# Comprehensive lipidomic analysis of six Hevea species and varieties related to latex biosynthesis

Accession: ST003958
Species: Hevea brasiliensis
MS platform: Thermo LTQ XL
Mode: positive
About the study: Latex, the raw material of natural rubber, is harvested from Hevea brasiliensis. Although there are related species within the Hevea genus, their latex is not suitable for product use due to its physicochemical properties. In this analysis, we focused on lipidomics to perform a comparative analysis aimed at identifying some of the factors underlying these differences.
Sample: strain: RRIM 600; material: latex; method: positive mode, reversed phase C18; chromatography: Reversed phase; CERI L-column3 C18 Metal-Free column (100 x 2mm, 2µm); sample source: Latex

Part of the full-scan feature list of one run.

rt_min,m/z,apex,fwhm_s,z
0.15,341.0,3.4e3,7,-
0.15,281.1,2.7e3,8,-
0.23,1146.6,2.5e3,15,-
0.25,341.1,3.1e3,17,-
0.33,299.1,5.8e3,83,-
0.34,1163.6,2.0e3,7,-
0.44,1309.6,2.0e3,3,-
0.57,209.1,1.4e3,4,-
0.59,415.1,4.2e3,3,-
0.64,341.1,3.7e3,10,-
0.68,1146.6,2.7e3,75,-
0.69,1163.6,2.1e3,5,-
0.74,415.0,5.7e3,49,-
0.77,281.1,4.4e3,40,-
0.79,219.1,1.8e3,6,-
0.83,359.0,3.5e3,31,-
0.88,341.1,3.2e3,8,-
0.90,221.1,3.9e3,17,-
0.91,234.4,1.4e3,6,-
1.00,341.1,3.8e3,3,-
1.05,341.1,3.9e3,4,-
1.05,221.1,3.8e3,20,-
1.13,485.4,6.1e3,15,-
1.13,527.2,5.7e3,13,-
1.13,499.3,3.0e3,17,-
1.23,439.1,4.6e3,10,-
1.27,298.2,2.5e3,18,-
1.33,743.4,4.0e3,19,-
1.33,857.5,3.4e3,8,-
1.46,503.1,2.6e3,7,-
1.50,503.3,3.4e3,8,-
1.50,768.5,2.3e3,5,-
1.51,467.3,3.0e3,7,-
1.52,997.6,3.1e3,14,-
1.54,341.1,3.5e3,13,-
1.55,221.1,4.0e3,20,-
1.59,299.1,4.4e3,6,-
1.59,341.1,3.3e3,8,-
1.66,221.1,3.8e3,5,-
1.67,429.1,6.1e3,15,-
